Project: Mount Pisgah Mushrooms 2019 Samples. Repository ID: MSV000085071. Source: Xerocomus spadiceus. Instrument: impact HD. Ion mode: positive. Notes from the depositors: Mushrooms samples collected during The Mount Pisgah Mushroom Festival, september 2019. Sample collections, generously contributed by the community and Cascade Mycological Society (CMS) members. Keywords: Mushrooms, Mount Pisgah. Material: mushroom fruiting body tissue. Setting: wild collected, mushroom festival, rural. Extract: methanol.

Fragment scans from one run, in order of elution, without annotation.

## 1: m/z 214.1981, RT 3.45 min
# Ion m/z	I
71.0532	81
79.0237	51
100.0836	505
103.0267	53
105.0423	999
106.0449	141
172.0902	231
173.0936	42
198.1092	49
214.1980	85

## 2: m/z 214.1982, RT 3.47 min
# Ion m/z	I
70.0337	42
100.0834	170
103.0272	102
105.0421	999
106.0442	45
169.0523	37
172.0905	169
184.0920	94
185.0998	51
214.2017	41

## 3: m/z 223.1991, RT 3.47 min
# Ion m/z	I
97.0471	884
98.0500	40
153.1154	697
154.1188	53
167.1322	365
223.1990	999

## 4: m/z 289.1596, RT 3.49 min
# Ion m/z	I
79.0230	27
89.0118	425
90.0149	25
103.0259	41
105.0415	526
106.0450	35
214.1272	42
227.1371	27
287.1985	42
289.1599	999

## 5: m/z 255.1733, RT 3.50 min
# Ion m/z	I
89.0119	511
97.0474	50
105.0417	529
109.0480	82
110.0554	55
183.1288	92
201.1193	172
253.1557	92
253.2114	205
255.1734	999

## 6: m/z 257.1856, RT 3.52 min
# Ion m/z	I
79.0229	23
97.0471	64
103.0258	39
105.0417	670
106.0452	52
110.0561	37
153.1153	52
201.1194	525
202.1232	59
257.1859	999

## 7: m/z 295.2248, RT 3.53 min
# Ion m/z	I
137.0460	94
151.0631	48
165.1164	390
166.1196	44
207.1304	345
221.1481	62
225.1418	265
239.1589	78
293.2127	89
295.2251	999

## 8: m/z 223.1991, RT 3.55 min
# Ion m/z	I
83.0297	192
97.0470	111
153.1152	999
154.1182	81
167.1319	176
223.1992	987

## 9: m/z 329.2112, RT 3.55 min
# Ion m/z	I
105.0416	398
106.0458	34
137.0460	63
165.1164	43
199.1055	40
207.1306	54
259.1284	193
260.1332	32
327.1966	80
329.2109	999

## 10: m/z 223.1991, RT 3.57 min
# Ion m/z	I
83.0296	317
153.1154	999
154.1185	69
167.1329	32
223.1992	686

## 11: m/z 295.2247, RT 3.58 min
# Ion m/z	I
105.0418	47
109.0490	32
137.0463	126
165.1166	214
179.1332	36
207.1306	216
225.1427	266
226.1453	35
235.2010	39
295.2251	999

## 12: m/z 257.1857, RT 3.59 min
# Ion m/z	I
83.0295	31
103.0260	55
105.0417	999
106.0453	67
153.1153	52
187.1027	666
188.1060	70
257.1858	990

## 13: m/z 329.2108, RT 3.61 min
# Ion m/z	I
103.0265	18
105.0419	370
106.0447	29
137.0464	19
165.1171	92
207.1302	81
225.1423	28
241.1179	38
259.1285	85
329.2111	999

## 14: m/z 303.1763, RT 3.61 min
# Ion m/z	I
89.0119	215
105.0415	243
106.0453	27
123.0658	20
124.0742	24
152.1063	38
199.1065	20
215.1347	30
241.1543	25
303.1769	999

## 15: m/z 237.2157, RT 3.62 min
# Ion m/z	I
105.0421	36
111.0641	315
112.0668	37
166.1130	19
167.0946	27
167.1332	285
180.1290	54
181.1488	354
182.1516	51
237.2164	999

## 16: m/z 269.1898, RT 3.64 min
# Ion m/z	I
105.0417	999
111.0645	149
167.0384	125
167.1322	102
195.0357	235
215.1360	977
225.0480	240
243.0601	504
267.2286	124
269.1895	285

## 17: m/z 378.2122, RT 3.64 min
# Ion m/z	I
105.0417	184
166.1241	90
180.1411	521
221.1838	201
223.1089	85
236.2073	88
308.1303	184
334.2202	294
376.2296	304
378.2121	999

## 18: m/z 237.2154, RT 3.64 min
# Ion m/z	I
97.0469	110
111.0643	301
112.0672	17
167.1324	260
168.1356	27
181.1491	533
182.1527	53
237.2158	999

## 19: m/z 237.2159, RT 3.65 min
# Ion m/z	I
97.0470	190
111.0642	388
112.0668	21
167.1325	322
168.1355	29
181.1491	549
182.1522	51
237.2158	999

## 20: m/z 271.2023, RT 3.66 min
# Ion m/z	I
105.0418	454
111.0641	70
167.0387	37
167.1324	46
195.0349	54
215.1360	418
216.1388	49
225.0492	55
243.0598	103
271.2025	999

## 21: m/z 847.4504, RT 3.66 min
# Ion m/z	I
86.0662	629
173.1087	194
185.1448	167
201.1044	323
231.1527	999
258.1311	191
377.2064	169
405.2047	293
504.2779	393
605.3281	255

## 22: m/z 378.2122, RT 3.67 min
# Ion m/z	I
105.0415	324
124.0738	185
180.1416	696
221.1836	242
276.2294	99
292.1258	93
308.1316	107
334.2203	336
376.2304	165
378.2116	999

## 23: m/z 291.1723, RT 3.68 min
# Ion m/z	I
79.0232	36
103.0259	64
105.0418	994
106.0453	71
187.1026	130
291.1722	999

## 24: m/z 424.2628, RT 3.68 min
# Ion m/z	I
84.0143	365
102.0264	336
105.0409	281
119.0583	202
130.0246	870
133.0761	173
147.0935	309
148.0367	999
161.1105	211
259.1901	158

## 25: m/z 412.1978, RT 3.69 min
# Ion m/z	I
105.0417	144
110.0561	126
166.1245	239
214.1282	354
255.1710	104
270.1945	127
310.2159	86
368.2066	316
369.2087	84
412.1981	999

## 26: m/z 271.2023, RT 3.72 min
# Ion m/z	I
97.0469	62
103.0260	27
105.0417	609
106.0453	41
110.0560	19
167.1319	28
201.1193	645
202.1227	72
269.1867	38
271.2025	999

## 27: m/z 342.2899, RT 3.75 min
# Ion m/z	I
88.0820	572
105.0418	999
106.0454	93
151.0643	106
169.0759	71
221.1473	188
239.1599	197
255.1342	267
273.1450	549
274.1479	130

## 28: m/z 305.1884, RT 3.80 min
# Ion m/z	I
103.0260	33
105.0415	554
106.0444	44
149.0837	30
201.1194	96
237.1089	53
238.1174	302
289.2520	33
303.1732	86
305.1887	999

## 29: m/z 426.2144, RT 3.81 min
# Ion m/z	I
124.0733	130
180.1412	302
228.1449	372
229.1480	62
269.1868	120
284.2115	87
324.2321	96
382.2225	311
383.2253	90
426.2140	999

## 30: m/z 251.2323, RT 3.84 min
# Ion m/z	I
111.0642	438
112.0683	24
125.0814	101
180.1285	47
181.1125	44
181.1489	503
182.1528	66
195.1657	144
249.2174	22
251.2324	999

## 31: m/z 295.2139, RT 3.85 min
# Ion m/z	I
105.0411	999
133.0512	297
148.0528	294
151.0629	601
152.0481	303
207.1300	331
211.1246	308
225.1443	319
226.1171	460
293.1870	444

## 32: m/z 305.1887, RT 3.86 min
# Ion m/z	I
103.0259	33
105.0418	638
106.0451	41
110.0563	32
151.0260	21
201.1192	135
214.1287	21
238.1176	28
305.1889	999

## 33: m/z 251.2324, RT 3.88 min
# Ion m/z	I
111.0642	285
181.1493	792
182.1526	82
251.2326	999

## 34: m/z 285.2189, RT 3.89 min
# Ion m/z	I
105.0417	218
106.0451	14
111.0641	29
124.0730	11
138.0906	13
181.1488	45
215.1362	197
216.1393	28
244.1901	12
285.2189	999

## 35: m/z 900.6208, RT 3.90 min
# Ion m/z	I
86.0648	238
270.1665	258
298.1640	999
411.2516	574
480.2787	748
498.2842	263
593.3688	726
594.3671	258
611.3776	231
724.4626	298

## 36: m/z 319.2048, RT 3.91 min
# Ion m/z	I
103.0259	12
105.0417	269
106.0453	23
124.0731	31
215.1359	83
216.1390	10
228.1446	11
278.1760	17
319.2050	999

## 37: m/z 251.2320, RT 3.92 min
# Ion m/z	I
111.0642	146
181.1490	390
182.1523	40
251.2325	999

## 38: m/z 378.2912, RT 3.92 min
# Ion m/z	I
272.1868	250
273.1897	49
290.1982	999
291.2018	185
292.2071	32
308.2096	63
378.2908	250

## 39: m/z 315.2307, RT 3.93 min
# Ion m/z	I
79.0230	39
103.0255	63
105.0417	999
123.0655	36
124.0731	101
215.1359	273
228.1441	31
245.1482	33
278.1767	49
315.2313	101

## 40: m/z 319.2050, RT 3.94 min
# Ion m/z	I
103.0261	17
105.0417	331
106.0452	27
124.0730	38
215.1361	99
216.1385	11
228.1450	12
278.1764	19
317.1894	19
319.2052	999

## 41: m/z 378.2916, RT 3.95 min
# Ion m/z	I
242.1956	164
272.1866	185
278.1981	165
290.1979	958
291.2018	163
292.2132	215
308.2104	108
310.2245	242
362.2963	248
378.2910	999

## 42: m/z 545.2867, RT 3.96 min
# Ion m/z	I
122.0006	322
155.0658	206
157.0630	215
231.1936	154
251.0539	140
277.2021	999
278.2060	201
295.2135	194
416.2396	114
545.2866	123

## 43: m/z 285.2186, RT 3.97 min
# Ion m/z	I
105.0419	342
106.0446	33
111.0644	42
181.1487	60
212.0883	57
213.1208	39
215.1360	197
216.1387	27
283.2040	126
285.2191	999

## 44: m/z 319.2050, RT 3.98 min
# Ion m/z	I
103.0258	31
105.0417	464
106.0452	55
124.0744	39
144.0200	24
213.1204	23
215.1360	101
317.1891	144
317.2450	38
319.2049	999

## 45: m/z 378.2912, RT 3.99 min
# Ion m/z	I
272.1866	275
273.1898	61
290.1981	999
291.2018	188
308.2094	47
378.2913	765

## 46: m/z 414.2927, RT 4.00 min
# Ion m/z	I
103.0260	44
105.0416	999
106.0447	85
272.1863	108
290.1978	565
291.2013	92
394.2665	74
412.2769	638
414.2924	497

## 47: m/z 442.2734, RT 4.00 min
# Ion m/z	I
84.0140	241
102.0265	249
105.0413	839
130.0247	787
147.0936	218
148.0358	999
161.1094	234
257.1843	232
439.3414	229
440.2280	588

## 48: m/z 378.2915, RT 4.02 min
# Ion m/z	I
272.1867	291
273.1902	62
290.1983	999
291.2016	191
308.2097	37
378.2914	605

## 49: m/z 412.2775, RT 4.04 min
# Ion m/z	I
103.0257	41
105.0417	999
106.0451	102
272.1870	111
290.1982	397
291.2018	96
394.2649	42
412.2776	349

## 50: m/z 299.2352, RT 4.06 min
# Ion m/z	I
103.0262	27
105.0416	445
106.0455	35
125.0812	51
195.1667	25
227.1394	31
229.1529	484
230.1551	63
297.2212	103
299.2357	999

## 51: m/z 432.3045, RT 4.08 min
# Ion m/z	I
105.0421	999
122.0701	125
234.1687	365
260.1859	210
292.1774	337
293.1968	338
414.2914	140
429.3052	124
430.3006	367
432.3034	404

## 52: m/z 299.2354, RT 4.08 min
# Ion m/z	I
105.0415	300
110.0558	26
125.0806	28
157.0562	48
195.1656	45
227.1403	140
229.1527	206
230.1556	33
297.2216	294
299.2355	999

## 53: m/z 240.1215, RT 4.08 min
# Ion m/z	I
79.0233	117
91.0235	195
105.0411	999
106.0442	96
136.0859	145
164.0475	98
167.1321	97
168.1354	150
178.1013	599
238.2193	236

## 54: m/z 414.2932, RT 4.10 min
# Ion m/z	I
105.0418	206
106.0454	18
214.1408	28
232.1527	61
233.1559	11
244.1535	12
256.1904	49
312.1836	12
396.2823	28
414.2932	999

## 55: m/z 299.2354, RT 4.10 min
# Ion m/z	I
103.0256	17
105.0416	336
106.0456	31
125.0815	33
195.1661	59
229.1530	119
230.1585	18
257.1858	18
297.2203	28
299.2353	999

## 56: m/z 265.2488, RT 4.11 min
# Ion m/z	I
125.0813	164
126.0847	16
153.1160	47
193.1506	41
195.1658	449
196.1700	51
209.1837	17
223.1997	31
263.2333	69
265.2491	999

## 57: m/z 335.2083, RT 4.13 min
# Ion m/z	I
105.0421	539
143.0351	57
159.0581	41
185.0767	117
229.1530	105
247.2017	45
317.1973	84
333.1690	54
333.2216	999
335.2097	236

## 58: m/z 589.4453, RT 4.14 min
# Ion m/z	I
95.0570	113
111.0530	117
139.0510	105
157.0644	203
161.1108	200
259.1889	141
277.2029	999
278.2066	199
295.2143	225
399.3217	107

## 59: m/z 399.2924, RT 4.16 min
# Ion m/z	I
88.0822	127
105.0415	116
184.0906	27
200.1810	92
215.1347	36
312.1839	32
329.2155	49
397.2273	25
397.2765	96
399.2932	999

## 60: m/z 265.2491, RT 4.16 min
# Ion m/z	I
105.0407	31
125.0811	173
139.0997	29
153.1156	23
193.1499	25
195.1658	458
196.1678	49
209.1850	37
263.2322	25
265.2491	999

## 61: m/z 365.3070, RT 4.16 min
# Ion m/z	I
274.2021	69
275.2056	85
277.2143	32
292.2138	217
293.2173	293
294.2183	26
295.2249	148
362.2966	52
363.2985	249
365.3066	999

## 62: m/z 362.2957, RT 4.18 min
# Ion m/z	I
105.0417	31
274.2022	309
275.2056	51
292.2137	999
293.2172	172
360.2806	46
362.2955	553

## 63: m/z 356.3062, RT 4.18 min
# Ion m/z	I
105.0418	114
140.0832	36
154.0998	130
172.1108	125
210.1667	74
228.1784	999
229.1811	111
354.2299	32

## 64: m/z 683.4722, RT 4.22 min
# Ion m/z	I
351.2043	32
353.2202	999
354.2237	199
369.1862	119
387.1974	99

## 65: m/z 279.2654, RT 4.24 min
# Ion m/z	I
88.0817	26
124.0734	30
139.0984	137
153.1157	88
167.1322	30
180.1409	28
209.1826	389
210.1853	50
223.1986	157
279.2653	999

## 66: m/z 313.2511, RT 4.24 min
# Ion m/z	I
105.0418	225
106.0453	13
138.0902	13
139.0986	23
209.1825	33
243.1695	108
244.1870	32
271.2034	40
311.2390	30
313.2519	999

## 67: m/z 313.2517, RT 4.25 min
# Ion m/z	I
105.0416	269
106.0453	20
138.0902	14
139.0981	19
209.1825	47
243.1692	104
244.1866	27
271.2029	41
311.2390	18
313.2516	999

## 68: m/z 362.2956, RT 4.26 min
# Ion m/z	I
105.0413	177
205.1509	59
274.2028	233
275.2340	100
290.1972	102
292.2137	586
293.2178	118
360.2299	63
360.2805	442
362.2952	999

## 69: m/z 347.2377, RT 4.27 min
# Ion m/z	I
89.0123	18
103.0264	18
105.0418	289
106.0446	28
110.0555	14
172.0542	27
200.1105	16
243.1695	82
345.2241	113
347.2377	999

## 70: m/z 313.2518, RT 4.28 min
# Ion m/z	I
105.0417	294
124.0734	32
138.0903	36
139.0977	34
194.1588	34
209.1831	50
241.1579	37
243.1692	113
311.2395	197
313.2518	999

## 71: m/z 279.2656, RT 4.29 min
# Ion m/z	I
124.0732	12
139.0983	169
140.1010	14
167.1321	36
209.1826	382
210.1868	49
223.2000	14
237.2159	55
279.2654	999

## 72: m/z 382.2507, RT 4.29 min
# Ion m/z	I
105.0417	75
130.0242	51
148.0358	43
184.1861	75
210.2047	55
291.2293	46
309.2425	209
310.2440	79
379.3234	981
380.3263	999

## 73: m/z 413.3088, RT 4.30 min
# Ion m/z	I
88.0811	30
105.0411	247
106.0447	36
255.1344	29
282.1748	27
343.2304	45
411.2325	44
411.2559	49
411.2935	231
413.3106	999

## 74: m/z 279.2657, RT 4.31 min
# Ion m/z	I
139.0983	160
150.1040	62
151.0998	21
153.1152	106
207.1672	30
209.1829	365
210.1863	48
223.2000	60
277.2487	37
279.2654	999

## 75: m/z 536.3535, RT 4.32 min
# Ion m/z	I
184.0527	61
188.0509	65
205.0787	52
433.2863	197
434.2903	54
449.2820	999
450.2854	304
459.2677	107
477.2782	71
536.3536	193

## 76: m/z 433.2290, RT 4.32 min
# Ion m/z	I
98.9556	87
105.0415	221
136.0372	999
137.0228	69
137.0391	97
261.2067	117
291.1723	60
335.2482	76
431.2669	120
431.3210	179

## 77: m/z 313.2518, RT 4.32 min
# Ion m/z	I
105.0419	298
153.1144	36
173.0858	41
228.0838	35
243.1688	104
244.1740	27
257.1858	150
258.1893	31
311.2381	132
313.2515	999

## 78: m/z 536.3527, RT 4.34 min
# Ion m/z	I
104.0796	42
184.0527	151
433.2862	193
434.2891	73
449.2817	999
450.2849	284
451.2892	70
459.2655	127
477.2773	72
536.3525	173

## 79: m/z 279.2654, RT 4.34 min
# Ion m/z	I
124.0728	21
139.0984	150
153.1155	58
180.1409	23
207.1655	21
209.1826	374
210.1851	53
223.1986	32
277.2494	68
279.2656	999

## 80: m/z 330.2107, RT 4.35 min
# Ion m/z	I
105.0419	582
106.0455	103
151.0886	41
226.1416	39
257.1864	176
258.1890	264
277.2014	45
327.2679	236
328.2714	999
330.2101	307

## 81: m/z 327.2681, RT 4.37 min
# Ion m/z	I
105.0418	235
106.0448	17
124.0729	17
153.1152	38
180.1405	19
214.1292	25
257.1860	350
258.1898	46
277.2021	42
327.2683	999

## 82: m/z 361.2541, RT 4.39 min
# Ion m/z	I
105.0416	220
106.0456	19
123.0659	19
124.0729	23
214.1285	57
257.1862	58
278.1769	21
305.1884	10
359.2425	49
361.2543	999

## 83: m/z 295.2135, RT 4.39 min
# Ion m/z	I
93.0398	150
95.0564	135
105.0418	159
107.0569	101
147.0938	141
153.1153	323
223.1990	540
226.1415	821
227.1449	171
293.2820	999

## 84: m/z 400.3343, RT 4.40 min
# Ion m/z	I
71.0529	82
88.0818	999
89.0851	65
105.0417	87
159.0614	246

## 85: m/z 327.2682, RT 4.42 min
# Ion m/z	I
105.0418	161
124.0734	42
153.1154	20
180.1414	22
223.1995	39
228.1452	18
244.1897	20
257.1862	79
271.2032	14
327.2684	999

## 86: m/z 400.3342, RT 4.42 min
# Ion m/z	I
71.0537	97
88.0822	999
105.0419	516
106.0453	119
159.0602	139
318.2680	348
319.2708	133
329.2108	310
398.2334	227
398.3094	97

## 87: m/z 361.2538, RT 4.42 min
# Ion m/z	I
105.0422	222
144.0199	48
214.1285	48
257.1859	59
274.0723	98
274.2017	47
291.1714	69
306.2311	156
359.2401	62
361.2543	999

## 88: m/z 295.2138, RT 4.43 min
# Ion m/z	I
124.0737	44
153.1154	181
223.1995	550
224.2029	74
293.2823	999

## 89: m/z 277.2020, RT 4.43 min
# Ion m/z	I
93.0403	83
105.0417	192
133.0765	91
139.0981	595
144.0174	73
153.1163	167
206.1723	75
209.1821	999
210.1868	90
223.1983	205

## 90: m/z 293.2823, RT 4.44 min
# Ion m/z	I
124.0736	39
153.0423	25
153.1152	203
167.1325	29
180.1407	23
194.1587	21
223.1996	534
224.2022	61
237.2159	22
293.2823	999

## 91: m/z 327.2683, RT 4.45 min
# Ion m/z	I
105.0418	159
124.0730	24
167.1319	31
223.1994	24
257.1860	61
271.2025	106
272.2065	23
277.2023	45
325.2550	28
327.2682	999

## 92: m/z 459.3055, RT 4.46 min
# Ion m/z	I
105.0425	423
145.0774	262
146.0692	256
165.1436	291
225.1124	369
236.1327	999
456.2598	289
456.3252	579
457.3323	674
459.3073	389

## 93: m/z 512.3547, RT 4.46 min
# Ion m/z	I
88.0824	72
105.0411	48
144.0779	38
148.0367	60
236.1327	999
237.1355	126
494.3445	62
496.3580	121
498.3736	54
512.3550	675

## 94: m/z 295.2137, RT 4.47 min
# Ion m/z	I
138.0907	35
153.1155	74
167.1324	37
194.1580	45
223.1993	221
293.2820	999

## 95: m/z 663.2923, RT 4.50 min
# Ion m/z	I
98.9552	36
154.9873	209
172.9994	42
211.0177	37
229.0299	64
234.9601	45
247.0416	36
290.9895	34
337.2629	999
338.2664	259

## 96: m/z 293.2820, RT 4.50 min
# Ion m/z	I
124.0731	26
138.0905	38
153.1153	88
167.1326	22
194.1577	42
223.1992	241
224.2026	30
235.2003	24
237.2163	34
293.2816	999

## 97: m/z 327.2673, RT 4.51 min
# Ion m/z	I
83.0547	27
95.0564	25
105.0416	201
153.1152	39
161.1084	24
257.1859	355
258.1882	51
277.2017	65
325.2540	33
327.2679	999

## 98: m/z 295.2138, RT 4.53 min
# Ion m/z	I
81.0390	39
95.0558	31
153.1154	225
167.1328	111
223.1992	268
237.2161	210
277.2017	45
293.2821	999

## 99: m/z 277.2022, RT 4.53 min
# Ion m/z	I
91.0244	80
93.0420	94
95.0566	97
105.0415	171
107.0575	110
119.0587	101
139.0990	561
153.1161	77
209.1825	999
277.2032	131

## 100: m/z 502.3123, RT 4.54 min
# Ion m/z	I
71.0531	36
88.0819	463
107.0578	64
119.0588	999
120.0622	108
129.0290	48
135.0554	382
136.0586	38
281.1244	54
415.2041	63
